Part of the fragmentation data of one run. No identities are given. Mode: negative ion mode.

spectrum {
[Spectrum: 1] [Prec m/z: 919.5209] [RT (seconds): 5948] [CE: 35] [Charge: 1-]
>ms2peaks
(345.3123 2)
(413.3474 6)
(431.3895 8)
(487.3865 12)
(505.4226 22)
(745.4901 2)
(755.5065 7)
(773.4502 100)
(875.0076 1)
(901.1062 1)
}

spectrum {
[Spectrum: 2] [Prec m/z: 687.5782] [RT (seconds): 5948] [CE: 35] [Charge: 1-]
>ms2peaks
(368.6798 2)
(489.4432 2)
(594.3365 2)
(604.4406 1)
(614.0338 4)
(628.1846 2)
(628.7979 1)
(642.5997 100)
(644.1371 3)
(644.8400 3)
(668.9874 5)
(670.2114 7)
(671.7682 4)
(672.7521 2)
}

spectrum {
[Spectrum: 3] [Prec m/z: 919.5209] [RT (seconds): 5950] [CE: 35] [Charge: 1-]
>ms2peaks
(413.3088 8)
(431.3635 11)
(487.4223 11)
(505.3412 17)
(755.5022 7)
(773.4269 100)
(786.8713 1)
(898.8614 1)
(901.8849 2)
}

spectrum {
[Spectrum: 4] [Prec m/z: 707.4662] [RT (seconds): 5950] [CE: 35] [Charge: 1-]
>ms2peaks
(277.2293 80)
(279.2855 100)
(445.3018 24)
(447.0965 6)
(535.4492 6)
(643.1923 4)
(644.5316 6)
(647.6381 9)
(649.7573 5)
(653.2057 4)
(662.9662 11)
(663.7584 10)
(688.8173 18)
(689.7737 15)
}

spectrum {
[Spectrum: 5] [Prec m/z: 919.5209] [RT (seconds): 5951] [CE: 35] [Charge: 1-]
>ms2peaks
(413.2131 4)
(414.3564 1)
(431.2527 8)
(432.3632 5)
(487.4634 6)
(488.4698 5)
(505.3922 10)
(506.4752 16)
(755.9785 3)
(756.6669 5)
(773.6358 30)
(774.5501 100)
(900.1855 2)
(902.7603 1)
}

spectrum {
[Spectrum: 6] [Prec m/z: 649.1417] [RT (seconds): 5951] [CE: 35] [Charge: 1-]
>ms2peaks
(361.1573 6)
(571.6893 9)
(577.4412 7)
(587.5025 15)
(588.4952 6)
(589.3746 6)
(594.6437 7)
(602.3526 6)
(603.3781 16)
(604.9715 100)
(605.5917 57)
(611.2490 6)
(630.6916 26)
(631.5190 54)
}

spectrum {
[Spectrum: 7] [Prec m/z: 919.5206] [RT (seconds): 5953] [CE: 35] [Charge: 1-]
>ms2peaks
(413.3880 6)
(431.3896 8)
(487.2642 10)
(505.3007 18)
(755.3959 4)
(773.4328 100)
}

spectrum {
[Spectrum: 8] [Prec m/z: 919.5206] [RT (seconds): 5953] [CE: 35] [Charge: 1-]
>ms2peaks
(413.3154 8)
(414.3886 4)
(431.2161 6)
(432.2386 5)
(487.3649 6)
(488.3169 7)
(505.4595 16)
(506.4214 18)
(692.7064 1)
(755.5315 3)
(756.5237 5)
(773.8460 61)
(774.6410 100)
(884.6211 1)
}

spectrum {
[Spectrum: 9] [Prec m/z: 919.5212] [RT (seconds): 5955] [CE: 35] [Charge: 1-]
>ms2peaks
(413.3087 4)
(414.3510 3)
(431.4020 7)
(432.4397 4)
(487.3091 7)
(488.3434 5)
(505.3917 13)
(506.3849 11)
(755.4753 2)
(756.5284 4)
(773.5494 36)
(774.4487 100)
(859.5614 1)
(901.7215 1)
}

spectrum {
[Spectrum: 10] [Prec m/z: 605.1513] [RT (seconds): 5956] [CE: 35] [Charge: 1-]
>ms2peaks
(269.0942 100)
(311.1046 3)
(405.1840 1)
(443.1396 6)
(455.1392 3)
(473.1473 33)
(545.3280 29)
(558.3926 1)
(559.2405 1)
(560.7891 2)
(561.6654 4)
(563.1968 57)
(586.8603 3)
(587.4968 9)
}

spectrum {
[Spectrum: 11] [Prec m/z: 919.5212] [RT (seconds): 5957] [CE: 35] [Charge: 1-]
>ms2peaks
(413.2574 4)
(414.8214 4)
(433.3878 2)
(487.3085 3)
(488.3760 9)
(489.3170 5)
(506.4249 11)
(507.3138 8)
(575.4265 2)
(649.7454 2)
(757.4951 6)
(773.4284 7)
(774.5320 33)
(775.4123 100)
}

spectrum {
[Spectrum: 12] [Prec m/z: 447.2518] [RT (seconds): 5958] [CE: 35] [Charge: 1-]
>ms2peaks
(185.0334 1)
(211.2225 1)
(279.2910 100)
}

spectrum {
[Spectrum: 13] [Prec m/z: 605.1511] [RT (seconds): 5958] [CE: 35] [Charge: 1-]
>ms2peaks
(268.0121 2)
(269.1699 100)
(311.0785 3)
(431.0596 1)
(443.1898 6)
(455.2444 1)
(473.1830 31)
(545.2565 29)
(559.2027 4)
(560.3183 2)
(561.3177 3)
(563.1423 59)
(586.4719 3)
(587.4122 6)
}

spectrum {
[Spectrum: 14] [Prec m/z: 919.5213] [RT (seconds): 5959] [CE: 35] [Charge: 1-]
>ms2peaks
(413.3639 11)
(415.2943 6)
(431.3511 8)
(432.2760 4)
(487.3068 7)
(488.3124 9)
(489.3019 5)
(505.4507 13)
(506.5059 14)
(507.4121 11)
(757.5358 12)
(773.7618 12)
(774.6962 63)
(775.5103 100)
}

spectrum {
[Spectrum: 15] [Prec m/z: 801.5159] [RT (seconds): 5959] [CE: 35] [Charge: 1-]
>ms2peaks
(313.2866 7)
(413.3708 53)
(431.3203 23)
(471.1890 5)
(487.2106 100)
(505.3904 90)
(507.4197 4)
(727.4447 8)
(743.7130 4)
(755.2701 5)
(757.6821 5)
(781.0124 4)
(783.4260 7)
(784.5925 5)
}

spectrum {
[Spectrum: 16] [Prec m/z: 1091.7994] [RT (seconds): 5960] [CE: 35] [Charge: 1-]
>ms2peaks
(714.5477 7)
(715.4835 16)
(760.3065 17)
(761.4255 9)
(829.9304 6)
(860.0347 8)
(960.0708 15)
(1006.9396 6)
(1017.1229 7)
(1045.6154 100)
(1061.9493 8)
(1067.9380 12)
(1071.9767 22)
(1082.3680 7)
}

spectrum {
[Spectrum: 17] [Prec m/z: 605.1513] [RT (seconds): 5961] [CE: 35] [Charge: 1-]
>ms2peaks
(269.0734 100)
(270.1352 1)
(311.2002 4)
(443.2334 5)
(455.2168 2)
(473.1534 27)
(531.2643 2)
(545.1567 24)
(559.1328 9)
(560.2471 4)
(561.4197 5)
(563.1581 59)
(587.0355 9)
(587.8040 2)
}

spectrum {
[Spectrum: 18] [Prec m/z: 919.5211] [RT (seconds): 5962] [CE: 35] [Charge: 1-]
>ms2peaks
(413.2051 4)
(415.4180 4)
(431.3286 4)
(432.3719 4)
(488.5081 3)
(489.3767 11)
(505.3125 6)
(506.4832 17)
(507.4325 13)
(773.5982 15)
(774.6581 48)
(775.5079 100)
(860.4280 5)
(878.5856 3)
}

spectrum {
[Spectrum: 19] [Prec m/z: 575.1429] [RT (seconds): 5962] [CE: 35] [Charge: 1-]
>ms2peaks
(243.8235 1)
(457.3824 5)
(478.3249 2)
(479.2064 1)
(486.9476 3)
(501.0543 18)
(519.2553 7)
(520.4919 1)
(529.1915 2)
(530.4954 16)
(531.1321 100)
(555.0797 1)
(556.3793 3)
(557.2443 1)
}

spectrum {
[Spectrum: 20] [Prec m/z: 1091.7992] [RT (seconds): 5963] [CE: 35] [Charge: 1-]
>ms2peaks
(713.4872 12)
(759.2979 13)
(760.3232 33)
(761.3268 15)
(859.6921 40)
(877.8732 11)
(1006.6143 17)
(1007.3958 9)
(1043.6340 10)
(1045.1263 74)
(1045.7987 100)
(1055.1733 19)
(1072.0942 46)
(1073.2783 9)
}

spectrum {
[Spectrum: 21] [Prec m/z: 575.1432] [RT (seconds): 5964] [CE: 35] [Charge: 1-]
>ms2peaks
(243.9915 1)
(457.1866 5)
(478.1187 3)
(479.2183 1)
(486.9650 4)
(501.1504 15)
(519.1129 8)
(520.4504 2)
(530.0825 4)
(531.1316 100)
(556.2330 4)
(557.1695 4)
}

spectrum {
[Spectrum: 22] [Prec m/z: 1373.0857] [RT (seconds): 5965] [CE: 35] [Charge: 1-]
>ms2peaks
(567.9290 9)
(1042.5814 58)
(1043.6407 27)
(1127.2356 10)
(1133.7913 10)
(1178.5352 9)
(1187.1582 19)
(1207.9163 17)
(1326.7113 13)
(1334.0424 13)
(1337.1958 34)
(1337.9042 100)
(1353.9164 14)
(1355.5841 15)
}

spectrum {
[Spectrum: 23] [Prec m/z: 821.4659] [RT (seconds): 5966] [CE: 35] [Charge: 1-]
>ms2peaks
(289.3451 29)
(491.4499 21)
(693.2497 21)
(733.6922 14)
(757.2969 23)
(760.4792 26)
(761.2797 17)
(774.7188 13)
(775.3600 100)
(777.6246 27)
(785.7377 9)
(786.4594 43)
(802.6223 17)
(803.7051 32)
}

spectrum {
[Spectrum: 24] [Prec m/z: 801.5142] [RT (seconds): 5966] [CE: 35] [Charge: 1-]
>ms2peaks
(285.1945 4)
(313.3162 8)
(413.2944 53)
(415.4349 1)
(431.2656 21)
(459.3818 2)
(487.4035 94)
(505.3333 100)
(639.5952 2)
(722.0186 1)
(727.5526 9)
(755.5845 1)
(757.3896 3)
(783.6591 1)
}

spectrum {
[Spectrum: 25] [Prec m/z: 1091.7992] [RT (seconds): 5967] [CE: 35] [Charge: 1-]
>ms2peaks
(579.7660 7)
(713.3927 12)
(747.3091 9)
(760.7627 21)
(761.5825 7)
(859.9324 18)
(873.5939 8)
(877.8698 13)
(960.0502 9)
(1008.8641 16)
(1045.5833 58)
(1052.1254 11)
(1063.2621 9)
(1071.8757 100)
}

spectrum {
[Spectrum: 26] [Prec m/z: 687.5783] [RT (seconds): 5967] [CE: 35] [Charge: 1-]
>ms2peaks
(431.6522 1)
(432.9694 3)
(445.3071 1)
(551.6000 1)
(565.4869 2)
(625.9406 1)
(627.4103 2)
(629.5730 2)
(641.6428 100)
(643.1849 5)
(643.8161 1)
(654.3238 1)
(668.7996 2)
(669.5818 3)
}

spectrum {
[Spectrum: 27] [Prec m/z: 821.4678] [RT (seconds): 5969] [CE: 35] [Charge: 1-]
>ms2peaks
(289.1458 71)
(525.2545 45)
(634.7718 16)
(675.7462 18)
(717.8140 18)
(757.3438 26)
(758.8549 17)
(774.5650 22)
(775.3231 100)
(776.4167 27)
(785.3870 16)
(786.4823 17)
(802.4874 25)
(803.5569 48)
}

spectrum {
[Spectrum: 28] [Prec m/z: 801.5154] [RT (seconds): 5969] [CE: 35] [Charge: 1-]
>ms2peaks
(313.3065 10)
(345.2790 2)
(413.2415 48)
(431.3896 27)
(487.3488 81)
(505.3549 100)
(506.0179 1)
(709.1970 2)
(727.4099 10)
(782.5195 1)
(783.7179 2)
}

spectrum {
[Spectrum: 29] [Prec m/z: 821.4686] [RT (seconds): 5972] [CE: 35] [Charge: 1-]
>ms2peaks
(249.0344 33)
(289.2287 82)
(386.4267 22)
(507.2941 33)
(549.6852 21)
(698.5507 23)
(757.3264 48)
(759.7651 36)
(760.9174 32)
(761.8367 45)
(775.5076 73)
(777.4161 100)
(802.7095 39)
(803.6827 62)
}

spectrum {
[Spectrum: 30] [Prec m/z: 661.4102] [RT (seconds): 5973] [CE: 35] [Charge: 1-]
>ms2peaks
(513.3596 3)
(521.4575 4)
(539.3090 28)
(557.2465 8)
(579.3163 5)
(597.3203 31)
(599.7774 5)
(605.1965 3)
(615.1713 100)
(616.2303 4)
(617.6446 36)
(629.2504 4)
(642.3080 4)
(643.4058 15)
}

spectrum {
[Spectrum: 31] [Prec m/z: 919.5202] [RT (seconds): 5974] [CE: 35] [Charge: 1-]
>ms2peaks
(413.3457 7)
(431.4068 9)
(487.4676 12)
(505.3519 21)
(755.4949 5)
(773.4312 100)
}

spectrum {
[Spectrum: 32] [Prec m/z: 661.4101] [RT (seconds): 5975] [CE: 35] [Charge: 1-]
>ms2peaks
(415.2055 12)
(433.3586 4)
(481.2219 6)
(539.3427 15)
(555.3627 10)
(579.4095 7)
(587.2382 4)
(597.1309 33)
(599.6411 11)
(615.2052 100)
(617.5253 27)
(643.1346 18)
(643.7975 22)
(645.3076 6)
}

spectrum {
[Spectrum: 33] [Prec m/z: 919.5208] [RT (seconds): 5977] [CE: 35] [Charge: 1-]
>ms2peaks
(285.2413 1)
(413.3704 6)
(431.3008 9)
(487.2827 10)
(505.3032 20)
(755.5986 5)
(773.4494 100)
}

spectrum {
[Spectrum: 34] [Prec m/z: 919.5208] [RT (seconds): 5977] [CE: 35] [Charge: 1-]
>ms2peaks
(413.3023 4)
(414.3817 3)
(431.2908 8)
(432.3359 6)
(487.3334 7)
(488.3859 7)
(505.2476 14)
(506.3995 14)
(755.4350 1)
(756.4345 6)
(773.6546 43)
(774.4626 100)
}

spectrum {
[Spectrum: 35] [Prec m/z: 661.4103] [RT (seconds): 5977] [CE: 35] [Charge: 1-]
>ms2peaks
(433.2831 5)
(445.2922 5)
(481.3646 6)
(539.2284 28)
(553.6346 7)
(561.3430 6)
(573.6171 5)
(579.4308 11)
(597.4079 35)
(599.5645 13)
(615.2352 100)
(617.5694 21)
(640.9257 10)
(643.3946 17)
}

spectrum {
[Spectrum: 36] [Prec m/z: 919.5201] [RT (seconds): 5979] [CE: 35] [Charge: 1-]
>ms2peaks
(413.3698 7)
(431.3846 8)
(487.3403 11)
(505.2629 21)
(755.5261 6)
(773.4099 100)
}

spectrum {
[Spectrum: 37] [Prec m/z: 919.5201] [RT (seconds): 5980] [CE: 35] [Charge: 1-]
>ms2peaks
(413.4355 4)
(414.4005 3)
(431.2766 6)
(432.3033 7)
(487.2721 6)
(488.3503 7)
(505.3944 14)
(506.4476 14)
(755.5087 2)
(756.5903 5)
(773.4952 35)
(774.5323 100)
}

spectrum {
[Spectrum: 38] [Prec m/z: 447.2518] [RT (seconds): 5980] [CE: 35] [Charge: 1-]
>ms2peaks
(185.1335 1)
(211.1992 1)
(279.2578 100)
}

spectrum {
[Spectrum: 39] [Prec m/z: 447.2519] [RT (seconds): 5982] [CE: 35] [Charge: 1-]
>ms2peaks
(211.2944 1)
(279.2343 100)
}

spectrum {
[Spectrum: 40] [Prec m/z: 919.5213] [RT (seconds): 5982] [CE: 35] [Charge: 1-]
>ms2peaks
(285.3024 2)
(413.2302 4)
(414.3924 3)
(431.3301 6)
(432.4658 5)
(487.3114 9)
(488.4055 9)
(505.4189 11)
(506.4197 14)
(755.8024 2)
(756.5975 4)
(773.6308 45)
(774.4594 100)
}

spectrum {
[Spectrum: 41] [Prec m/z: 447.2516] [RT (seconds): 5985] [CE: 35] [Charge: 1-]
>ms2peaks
(211.2150 1)
(279.2607 100)
}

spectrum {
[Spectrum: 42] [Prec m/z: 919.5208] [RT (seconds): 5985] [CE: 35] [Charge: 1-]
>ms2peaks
(414.2244 5)
(431.2113 7)
(432.2488 9)
(433.3182 4)
(487.2891 5)
(488.3600 14)
(489.3516 5)
(505.4389 5)
(506.4415 11)
(507.3452 15)
(757.7047 9)
(773.5960 15)
(774.6210 43)
(775.5129 100)
}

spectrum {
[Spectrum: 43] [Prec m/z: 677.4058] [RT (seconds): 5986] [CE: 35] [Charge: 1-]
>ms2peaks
(209.0258 16)
(537.2977 14)
(555.3224 42)
(587.4576 17)
(601.2654 12)
(605.5671 15)
(613.1071 48)
(615.7305 30)
(631.2691 100)
(632.2541 29)
(633.6451 33)
(641.7479 21)
(647.8271 11)
(659.4981 86)
}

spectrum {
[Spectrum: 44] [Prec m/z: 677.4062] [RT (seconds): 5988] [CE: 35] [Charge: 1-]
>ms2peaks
(479.4617 12)
(537.6089 11)
(555.2865 36)
(573.3344 11)
(612.6979 15)
(613.3050 36)
(615.6870 61)
(619.7133 22)
(631.1497 87)
(632.7045 17)
(633.7231 67)
(641.4986 30)
(659.0189 54)
(659.7138 100)
}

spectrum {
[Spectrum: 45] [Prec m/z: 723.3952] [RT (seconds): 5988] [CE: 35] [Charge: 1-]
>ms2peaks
(208.9321 23)
(249.2336 61)
(279.2578 14)
(445.1332 15)
(469.5028 9)
(592.0382 9)
(662.4523 10)
(663.5610 10)
(676.9053 100)
(678.9037 22)
(687.5873 12)
(704.3816 23)
(704.9911 21)
(705.6741 31)
}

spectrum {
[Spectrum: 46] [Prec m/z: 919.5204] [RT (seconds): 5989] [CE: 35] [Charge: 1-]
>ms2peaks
(413.4308 4)
(414.4289 4)
(431.3370 4)
(432.3397 7)
(433.0900 4)
(489.2564 6)
(505.2488 9)
(506.3448 22)
(507.3334 12)
(756.4688 7)
(757.7452 5)
(773.6672 16)
(774.7109 73)
(775.5624 100)
}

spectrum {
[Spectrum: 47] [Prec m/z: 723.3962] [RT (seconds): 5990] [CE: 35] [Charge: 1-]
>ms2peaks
(209.1787 32)
(249.1578 66)
(469.4022 11)
(485.1082 12)
(605.8665 12)
(619.6179 12)
(662.6795 14)
(663.6716 10)
(677.0375 100)
(679.0412 17)
(687.4661 19)
(703.0795 12)
(704.6708 48)
(705.6500 45)
}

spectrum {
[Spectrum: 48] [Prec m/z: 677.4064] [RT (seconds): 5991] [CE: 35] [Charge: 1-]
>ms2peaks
(497.3107 16)
(507.7105 15)
(537.3292 17)
(555.2462 41)
(573.2875 18)
(613.1950 48)
(615.7075 55)
(617.1755 15)
(630.5359 19)
(631.2756 70)
(632.9686 24)
(633.7338 44)
(658.4560 17)
(659.6712 100)
}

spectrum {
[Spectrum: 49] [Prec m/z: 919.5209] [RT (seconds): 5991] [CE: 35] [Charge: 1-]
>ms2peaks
(414.3857 7)
(432.3578 3)
(433.5166 7)
(488.3127 3)
(489.1843 3)
(505.5557 7)
(506.4654 9)
(507.3438 7)
(757.4809 7)
(773.4379 5)
(774.4034 40)
(775.5490 100)
(875.7825 3)
(903.3554 3)
}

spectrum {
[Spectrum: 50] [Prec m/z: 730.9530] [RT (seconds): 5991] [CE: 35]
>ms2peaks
(280.9147 41)
(311.3563 27)
(331.2108 52)
(479.1802 28)
(480.8578 22)
(530.8392 26)
(625.6028 19)
(669.8943 19)
(684.5914 18)
(687.6503 47)
(695.2883 49)
(711.0983 45)
(712.6064 68)
(713.6971 100)
}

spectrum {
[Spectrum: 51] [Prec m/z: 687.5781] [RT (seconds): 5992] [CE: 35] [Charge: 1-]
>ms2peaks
(314.1992 1)
(348.3108 2)
(514.4664 1)
(561.4214 2)
(628.5034 4)
(642.6343 100)
(643.7612 6)
(645.1760 4)
(670.2381 3)
(671.4177 1)
(672.0443 2)
}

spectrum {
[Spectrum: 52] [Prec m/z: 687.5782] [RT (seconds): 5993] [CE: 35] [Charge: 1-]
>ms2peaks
(255.2931 1)
(283.2804 1)
(425.3742 1)
(523.4022 1)
(603.2343 2)
(641.6008 100)
(642.7944 3)
(643.4847 2)
(667.0797 1)
(668.9308 2)
(669.5715 3)
(671.5590 2)
}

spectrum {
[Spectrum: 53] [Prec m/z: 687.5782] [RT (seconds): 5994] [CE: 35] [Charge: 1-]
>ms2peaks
(256.1609 2)
(303.3528 2)
(486.1923 2)
(489.0508 2)
(609.5684 3)
(638.3464 2)
(641.6148 14)
(642.7137 100)
(643.9575 2)
(644.9279 2)
(667.9171 4)
(669.2932 4)
(670.3354 8)
(686.0448 2)
}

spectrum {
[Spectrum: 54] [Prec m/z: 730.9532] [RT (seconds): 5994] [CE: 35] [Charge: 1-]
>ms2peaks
(331.0173 42)
(381.2328 25)
(431.1552 16)
(465.3684 20)
(481.1099 24)
(669.9648 15)
(671.4914 19)
(676.8050 22)
(684.3990 26)
(686.6458 16)
(687.6108 22)
(695.3414 20)
(712.5361 100)
(713.5965 59)
}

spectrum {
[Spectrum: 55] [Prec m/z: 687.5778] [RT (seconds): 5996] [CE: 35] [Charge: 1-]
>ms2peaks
(574.6500 1)
(625.2679 2)
(626.2739 1)
(641.6761 100)
(642.8157 5)
(643.4624 1)
(655.3594 1)
(659.7838 1)
(669.3244 3)
(671.3558 1)
}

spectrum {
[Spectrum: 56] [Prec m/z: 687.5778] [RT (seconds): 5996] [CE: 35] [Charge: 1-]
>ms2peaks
(435.1996 2)
(542.1470 2)
(614.3760 3)
(626.6666 3)
(628.2929 3)
(629.2824 4)
(634.7674 3)
(641.5434 7)
(642.6397 100)
(643.8068 3)
(644.4594 2)
(647.8460 3)
(669.2420 2)
(670.5049 5)
}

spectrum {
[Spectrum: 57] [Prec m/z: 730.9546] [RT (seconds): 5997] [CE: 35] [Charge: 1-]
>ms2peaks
(281.1826 74)
(331.2124 32)
(381.1013 72)
(431.1605 35)
(481.1180 44)
(544.4163 38)
(662.4056 42)
(684.2349 55)
(687.4897 30)
(695.2357 34)
(710.8980 35)
(712.4307 43)
(713.5003 100)
(714.8546 26)
}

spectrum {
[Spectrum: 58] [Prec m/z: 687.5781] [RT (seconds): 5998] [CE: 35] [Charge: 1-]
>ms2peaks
(477.4061 1)
(627.5474 1)
(641.7019 100)
(643.4891 4)
(669.5444 6)
(671.6612 1)
}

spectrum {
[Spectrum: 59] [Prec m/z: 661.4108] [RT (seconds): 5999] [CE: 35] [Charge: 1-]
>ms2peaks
(415.3538 8)
(521.3453 11)
(539.3220 25)
(561.5342 8)
(592.7924 8)
(597.2793 35)
(599.6413 28)
(601.5400 17)
(615.1776 100)
(616.7067 31)
(617.7477 59)
(640.9827 7)
(642.4200 7)
(643.5434 58)
}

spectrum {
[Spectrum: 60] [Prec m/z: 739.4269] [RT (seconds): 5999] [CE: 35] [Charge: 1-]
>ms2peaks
(279.2832 4)
(567.5347 2)
(658.5873 2)
(674.9980 2)
(678.4835 3)
(679.4818 4)
(680.9616 2)
(693.2609 100)
(695.1024 2)
(703.3403 3)
(720.5761 6)
(721.4734 5)
(722.1124 3)
(724.2989 2)
}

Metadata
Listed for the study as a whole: Petroselinum crispum, blank sample
Mass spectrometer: LTQ-FT (Thermo Fisher Scientific)
This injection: cultivar: Paramount; tissue: shoot; organism: Petroselinum crispum
Study: LC-MS analysis of parsley
Repository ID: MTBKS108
